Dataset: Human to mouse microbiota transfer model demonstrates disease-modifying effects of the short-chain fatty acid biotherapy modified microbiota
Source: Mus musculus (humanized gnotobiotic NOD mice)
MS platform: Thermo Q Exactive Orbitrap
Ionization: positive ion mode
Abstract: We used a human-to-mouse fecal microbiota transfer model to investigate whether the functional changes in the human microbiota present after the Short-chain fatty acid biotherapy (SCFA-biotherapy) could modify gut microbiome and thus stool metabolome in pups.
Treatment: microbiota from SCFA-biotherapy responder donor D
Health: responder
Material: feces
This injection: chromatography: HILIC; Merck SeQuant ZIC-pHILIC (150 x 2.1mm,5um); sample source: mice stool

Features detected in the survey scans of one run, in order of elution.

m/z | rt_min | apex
141.1139 | 2.74 | 1.2e6
121.0651 | 2.82 | 1.1e6
884.5454 | 3.06 | 2.4e6
672.5545 | 3.07 | 1.0e6
568.4953 | 3.10 | 2.0e6
554.4794 | 3.10 | 1.9e6
658.5384 | 3.13 | 2.1e6
592.4947 | 3.13 | 1.1e6
641.5125 | 3.15 | 1.4e6
612.5219 | 3.16 | 2.0e6
594.5116 | 3.16 | 1.6e6
650.5376 | 3.16 | 1.5e6
712.6070 | 3.18 | 1.0e6
635.5461 | 3.19 | 2.2e6
577.4827 | 3.19 | 1.5e6
686.5903 | 3.19 | 1.4e6
551.4271 | 3.19 | 1.2e6
624.4610 | 3.19 | 1.2e6
569.4783 | 3.21 | 5.0e6
663.4536 | 3.21 | 3.1e6
536.1673 | 3.21 | 2.9e6
636.5572 | 3.21 | 2.5e6
595.4920 | 3.21 | 2.0e6
610.1856 | 3.21 | 1.9e6
591.4392 | 3.21 | 1.6e6
436.3227 | 3.21 | 1.6e6
684.2043 | 3.21 | 1.3e6
796.5957 | 3.21 | 1.3e6
611.4905 | 3.21 | 1.2e6
595.2831 | 3.21 | 1.0e6
642.5479 | 3.22 | 2.3e6
616.5332 | 3.22 | 1.7e6
622.4472 | 3.22 | 1.4e6
684.5507 | 3.22 | 1.1e6
634.5427 | 3.24 | 4.5e6
473.4001 | 3.24 | 2.5e6
618.5477 | 3.24 | 1.4e6
609.4712 | 3.25 | 3.5e6
645.5658 | 3.25 | 1.7e6
346.2762 | 3.25 | 1.6e6
632.5263 | 3.25 | 1.4e6
596.5315 | 3.25 | 9.6e5
806.5699 | 3.27 | 2.0e6
419.3528 | 3.27 | 1.5e6
646.5755 | 3.27 | 1.2e6
189.0918 | 3.27 | 9.6e5
784.5848 | 3.28 | 1.8e6
379.2388 | 3.28 | 1.3e6
686.5982 | 3.28 | 1.3e6
570.5471 | 3.28 | 1.3e6
739.5017 | 3.28 | 1.2e6
397.3469 | 3.28 | 1.2e6
1026.6483 | 3.28 | 1.1e6
878.5662 | 3.28 | 1.1e6
496.4015 | 3.28 | 1.1e6
411.3629 | 3.30 | 4.0e6
644.5627 | 3.30 | 3.6e6
433.2861 | 3.30 | 2.3e6
446.3722 | 3.30 | 2.2e6
391.2849 | 3.30 | 2.0e6
609.2710 | 3.30 | 1.8e6
414.3818 | 3.30 | 1.6e6
435.3477 | 3.30 | 1.6e6
464.4112 | 3.30 | 1.5e6
381.3001 | 3.30 | 1.2e6
410.3347 | 3.30 | 1.1e6
808.5818 | 3.30 | 1.1e6
395.3684 | 3.30 | 9.8e5
415.3583 | 3.31 | 2.1e6
480.4065 | 3.31 | 2.0e6
460.4158 | 3.31 | 1.4e6
460.3467 | 3.31 | 1.4e6
912.4077 | 3.31 | 1.2e6
826.3703 | 3.31 | 1.1e6
450.3955 | 3.31 | 1.1e6
585.4743 | 3.31 | 9.7e5
782.5702 | 3.33 | 3.7e6
399.3633 | 3.33 | 1.8e6
338.3423 | 3.33 | 1.5e6
610.5077 | 3.33 | 1.2e6
792.5923 | 3.34 | 2.2e6
404.2872 | 3.34 | 1.9e6
760.5840 | 3.34 | 1.9e6
556.5312 | 3.34 | 1.7e6
447.3481 | 3.34 | 1.4e6
412.3665 | 3.34 | 1.4e6
780.5529 | 3.34 | 1.2e6
778.5840 | 3.34 | 1.1e6
447.3821 | 3.34 | 1.1e6
664.4962 | 3.34 | 1.1e6
512.3053 | 3.34 | 1.0e6
626.5006 | 3.34 | 1.0e6
385.2747 | 3.34 | 9.7e5
466.3899 | 3.36 | 4.5e6
736.5900 | 3.36 | 3.8e6
497.3242 | 3.36 | 3.8e6
493.2937 | 3.36 | 3.2e6
409.3306 | 3.36 | 3.2e6
431.3531 | 3.36 | 3.0e6
423.3290 | 3.36 | 2.8e6
758.5684 | 3.36 | 2.6e6
397.3141 | 3.36 | 2.5e6
311.2380 | 3.36 | 2.3e6
339.2897 | 3.36 | 2.3e6
165.0913 | 3.36 | 2.2e6
401.3425 | 3.36 | 2.2e6
385.3472 | 3.36 | 1.9e6
452.3740 | 3.36 | 1.9e6
151.0763 | 3.36 | 1.6e6
513.3183 | 3.36 | 1.5e6
405.3013 | 3.36 | 1.4e6
958.6469 | 3.36 | 1.4e6
733.5750 | 3.36 | 1.3e6
807.5743 | 3.36 | 1.3e6
444.3529 | 3.36 | 1.1e6
650.4808 | 3.36 | 1.0e6
358.3019 | 3.36 | 9.8e5
487.1940 | 3.37 | 2.2e6
602.5007 | 3.37 | 1.9e6
425.3782 | 3.37 | 1.3e6
528.3317 | 3.37 | 1.3e6
740.3347 | 3.39 | 1.0e6
357.3014 | 3.40 | 4.5e6
511.3032 | 3.40 | 3.5e6
455.2787 | 3.40 | 2.8e6
461.3637 | 3.40 | 2.5e6
328.2342 | 3.40 | 2.3e6
737.5948 | 3.40 | 1.7e6
849.4758 | 3.40 | 1.6e6
628.5168 | 3.40 | 1.3e6
425.2675 | 3.40 | 1.2e6
559.4591 | 3.40 | 1.1e6
347.2596 | 3.40 | 9.9e5
245.2269 | 3.42 | 2.9e6
398.3276 | 3.42 | 2.7e6
264.2408 | 3.42 | 2.6e6
379.2857 | 3.42 | 2.5e6
383.3321 | 3.42 | 1.7e6
417.3370 | 3.42 | 1.6e6
364.3427 | 3.42 | 1.6e6
449.3644 | 3.42 | 1.4e6
413.3426 | 3.42 | 1.3e6
265.2533 | 3.42 | 1.3e6
377.2679 | 3.44 | 4.8e6
469.2939 | 3.44 | 3.8e6
573.4026 | 3.44 | 3.5e6
411.1954 | 3.44 | 2.6e6
349.2745 | 3.44 | 1.9e6
441.3379 | 3.44 | 1.5e6
732.5578 | 3.44 | 1.4e6
595.4951 | 3.44 | 1.2e6
494.2965 | 3.44 | 1.0e6
577.2825 | 3.44 | 1.0e6
479.3742 | 3.45 | 4.1e6
485.2889 | 3.45 | 2.5e6
471.2733 | 3.45 | 2.2e6
367.2843 | 3.45 | 1.8e6
191.1073 | 3.45 | 1.4e6
380.2817 | 3.45 | 1.3e6
392.2816 | 3.45 | 1.3e6
397.2159 | 3.45 | 1.2e6
203.1437 | 3.45 | 1.2e6
512.3361 | 3.45 | 1.1e6
378.2658 | 3.47 | 3.3e6
425.3432 | 3.47 | 1.6e6
654.2987 | 3.47 | 1.3e6
738.6025 | 3.47 | 1.2e6
439.3223 | 3.47 | 1.2e6
402.3013 | 3.47 | 1.1e6
501.1738 | 3.47 | 1.1e6
503.6556 | 3.47 | 1.0e6
329.2491 | 3.48 | 3.4e6
443.3529 | 3.48 | 2.5e6
467.2774 | 3.48 | 2.4e6
294.2151 | 3.48 | 1.9e6
462.3626 | 3.48 | 1.6e6
335.2587 | 3.48 | 1.2e6
947.5317 | 3.48 | 1.1e6
702.9407 | 3.48 | 1.0e6
231.1384 | 3.50 | 5.0e6
283.2639 | 3.50 | 4.8e6
489.2798 | 3.50 | 3.4e6
567.3188 | 3.50 | 1.7e6
380.1528 | 3.50 | 1.5e6
366.1739 | 3.50 | 1.4e6
375.2531 | 3.50 | 1.4e6
518.2004 | 3.50 | 1.3e6
280.1632 | 3.50 | 1.2e6
482.2602 | 3.50 | 1.1e6
424.3413 | 3.50 | 1.1e6
644.5141 | 3.50 | 1.1e6
312.2542 | 3.51 | 4.4e6
271.2274 | 3.51 | 2.2e6
436.3075 | 3.51 | 2.0e6
488.9799 | 3.51 | 1.4e6
509.2894 | 3.51 | 1.4e6
387.2918 | 3.51 | 1.1e6
549.2511 | 3.51 | 1.0e6
281.2486 | 3.53 | 4.9e6
318.3010 | 3.53 | 4.1e6
301.2165 | 3.53 | 2.6e6
364.2857 | 3.53 | 1.8e6
365.2690 | 3.53 | 1.6e6
345.2433 | 3.53 | 1.6e6
572.4009 | 3.53 | 1.1e6
278.2203 | 3.54 | 3.3e6
380.1899 | 3.54 | 2.3e6
393.2863 | 3.54 | 1.9e6
319.2270 | 3.54 | 1.4e6
477.3584 | 3.54 | 1.4e6
259.1911 | 3.54 | 1.3e6
459.6286 | 3.54 | 1.2e6
599.3407 | 3.54 | 1.1e6
597.3286 | 3.56 | 3.5e6
325.2937 | 3.56 | 3.5e6
525.3084 | 3.56 | 2.1e6
808.4614 | 3.56 | 1.2e6
296.2587 | 3.56 | 9.8e5
328.2505 | 3.57 | 3.6e6
695.3079 | 3.57 | 3.5e6
325.2380 | 3.57 | 2.7e6
459.3480 | 3.57 | 2.5e6
401.2688 | 3.57 | 2.5e6
343.2274 | 3.57 | 2.4e6
436.3039 | 3.57 | 2.3e6
288.2539 | 3.57 | 1.8e6
485.1784 | 3.57 | 1.8e6
325.2170 | 3.57 | 1.5e6
347.3161 | 3.57 | 1.4e6
552.2667 | 3.57 | 1.2e6
363.2532 | 3.57 | 1.1e6
220.1785 | 3.57 | 1.1e6
399.2529 | 3.57 | 9.9e5
562.3604 | 3.57 | 9.8e5
415.2124 | 3.59 | 3.9e6
372.2913 | 3.59 | 2.6e6
545.3359 | 3.59 | 2.5e6
303.2325 | 3.59 | 2.1e6
269.2118 | 3.59 | 1.7e6
475.3426 | 3.59 | 1.3e6
301.2937 | 3.59 | 1.1e6
702.4403 | 3.59 | 1.1e6
503.9901 | 3.59 | 1.0e6
328.3217 | 3.60 | 2.7e6
199.1699 | 3.60 | 2.1e6
568.2615 | 3.60 | 1.5e6
480.3758 | 3.60 | 1.5e6
560.3489 | 3.60 | 1.3e6
666.4600 | 3.60 | 1.2e6
298.2744 | 3.60 | 1.2e6
478.3565 | 3.60 | 1.1e6
388.3066 | 3.62 | 3.9e6
149.0237 | 3.62 | 3.6e6
526.3153 | 3.62 | 2.5e6
375.3304 | 3.62 | 2.1e6
394.2607 | 3.62 | 1.7e6
946.5288 | 3.62 | 1.6e6
297.2074 | 3.62 | 1.3e6
259.2059 | 3.62 | 1.2e6
307.2275 | 3.62 | 1.2e6
590.3932 | 3.62 | 9.8e5
384.1845 | 3.63 | 3.8e6
724.4525 | 3.63 | 1.8e6
338.2769 | 3.63 | 1.6e6
365.1616 | 3.63 | 1.5e6
636.4000 | 3.63 | 1.4e6
418.2967 | 3.63 | 1.2e6
368.2808 | 3.63 | 1.1e6
790.4908 | 3.63 | 1.1e6
768.4771 | 3.63 | 1.0e6
284.2672 | 3.63 | 1.0e6
425.3062 | 3.63 | 9.8e5
369.2636 | 3.65 | 2.7e6
386.2913 | 3.65 | 2.2e6
548.3500 | 3.65 | 2.2e6
322.2746 | 3.65 | 1.8e6
503.1897 | 3.65 | 1.7e6
352.2550 | 3.65 | 1.6e6
177.0553 | 3.65 | 1.6e6
547.3504 | 3.65 | 1.5e6
109.1015 | 3.65 | 1.4e6
455.3192 | 3.65 | 1.4e6
476.3416 | 3.65 | 1.1e6
680.9272 | 3.65 | 1.0e6
424.3668 | 3.65 | 9.8e5
261.2217 | 3.66 | 3.4e6
311.2221 | 3.66 | 3.3e6
433.2421 | 3.66 | 3.0e6
492.2981 | 3.66 | 1.3e6
543.2817 | 3.66 | 1.2e6
121.1014 | 3.66 | 1.1e6
341.2115 | 3.66 | 1.1e6
399.1987 | 3.68 | 3.7e6
457.3360 | 3.68 | 2.9e6
431.3157 | 3.68 | 1.9e6
746.4665 | 3.68 | 1.8e6
660.5054 | 3.68 | 1.8e6
367.2482 | 3.68 | 1.5e6
555.2826 | 3.68 | 1.4e6
515.3191 | 3.68 | 1.2e6
251.2009 | 3.68 | 1.1e6
387.2926 | 3.68 | 9.8e5
236.1134 | 3.69 | 4.3e6
371.2792 | 3.69 | 1.9e6
559.3875 | 3.69 | 1.6e6
495.3686 | 3.69 | 1.4e6
223.0970 | 3.69 | 1.3e6
577.3697 | 3.69 | 1.2e6
418.1667 | 3.69 | 1.1e6
393.2612 | 3.69 | 1.0e6
561.3639 | 3.69 | 9.8e5
118.0653 | 3.69 | 9.7e5
95.0859 | 3.69 | 9.7e5
313.2380 | 3.71 | 4.0e6
410.1638 | 3.71 | 3.7e6
466.2288 | 3.71 | 2.7e6
404.3018 | 3.71 | 2.0e6
518.3310 | 3.71 | 1.7e6
460.2442 | 3.71 | 1.6e6
317.2108 | 3.71 | 1.4e6
724.9529 | 3.71 | 1.1e6
173.1178 | 3.71 | 1.1e6
275.2010 | 3.72 | 3.3e6
277.1806 | 3.72 | 3.2e6
295.1914 | 3.72 | 3.1e6
456.3192 | 3.72 | 1.5e6
488.2411 | 3.72 | 1.3e6
702.9403 | 3.72 | 1.1e6
433.3322 | 3.72 | 1.1e6
225.1854 | 3.72 | 1.1e6
337.2376 | 3.74 | 2.4e6
501.3086 | 3.74 | 2.3e6
514.3608 | 3.74 | 2.2e6
313.2011 | 3.74 | 1.6e6
223.1698 | 3.74 | 1.3e6
155.1070 | 3.74 | 1.2e6
239.1646 | 3.74 | 1.2e6
542.4066 | 3.74 | 1.2e6
558.3999 | 3.74 | 1.2e6
159.0656 | 3.74 | 1.1e6
234.1578 | 3.75 | 2.1e6
123.1171 | 3.75 | 1.4e6
445.2906 | 3.75 | 1.4e6
317.2693 | 3.77 | 3.8e6
396.2752 | 3.77 | 2.3e6
382.1686 | 3.77 | 1.6e6
467.3040 | 3.77 | 1.1e6
387.2172 | 3.77 | 1.0e6
392.2557 | 3.78 | 4.0e6
287.2223 | 3.78 | 1.9e6
416.2159 | 3.78 | 1.4e6
471.3112 | 3.78 | 1.3e6
596.3443 | 3.78 | 1.1e6
221.1542 | 3.78 | 1.0e6
444.3261 | 3.80 | 1.4e6
572.3510 | 3.80 | 1.1e6
344.2428 | 3.80 | 1.1e6
702.4061 | 3.81 | 1.8e6
592.3725 | 3.81 | 1.4e6
265.1807 | 3.81 | 1.3e6
477.3090 | 3.81 | 1.2e6
746.4661 | 3.81 | 1.2e6
482.2240 | 3.81 | 1.2e6
491.3277 | 3.81 | 1.0e6
533.0069 | 3.81 | 9.8e5
379.1702 | 3.83 | 2.0e6
423.2754 | 3.83 | 1.5e6
540.3795 | 3.83 | 1.4e6
515.3718 | 3.83 | 1.1e6
760.5845 | 3.83 | 1.0e6
681.4834 | 3.83 | 1.0e6
647.5101 | 3.84 | 1.4e6
499.2879 | 3.84 | 1.1e6
319.1908 | 3.86 | 2.9e6
158.1544 | 3.86 | 2.6e6
528.3093 | 3.86 | 1.5e6
289.2535 | 3.86 | 1.3e6
605.3597 | 3.86 | 1.2e6
541.2672 | 3.86 | 1.2e6
883.4141 | 3.86 | 1.1e6
410.2552 | 3.86 | 1.1e6
407.2035 | 3.86 | 1.0e6
553.3400 | 3.87 | 4.1e6
550.3434 | 3.87 | 2.9e6
443.3218 | 3.87 | 2.9e6
473.3273 | 3.87 | 1.8e6
309.2795 | 3.87 | 1.5e6
473.2809 | 3.87 | 1.4e6
768.4764 | 3.87 | 1.3e6
636.9010 | 3.87 | 1.2e6
450.2590 | 3.87 | 1.1e6
657.4021 | 3.87 | 1.0e6
300.2901 | 3.89 | 4.6e6
484.2679 | 3.89 | 4.3e6
517.3324 | 3.89 | 3.5e6
462.2602 | 3.89 | 2.2e6
658.4114 | 3.89 | 1.8e6
464.3137 | 3.89 | 1.5e6
557.2965 | 3.89 | 1.3e6
720.4297 | 3.89 | 1.3e6
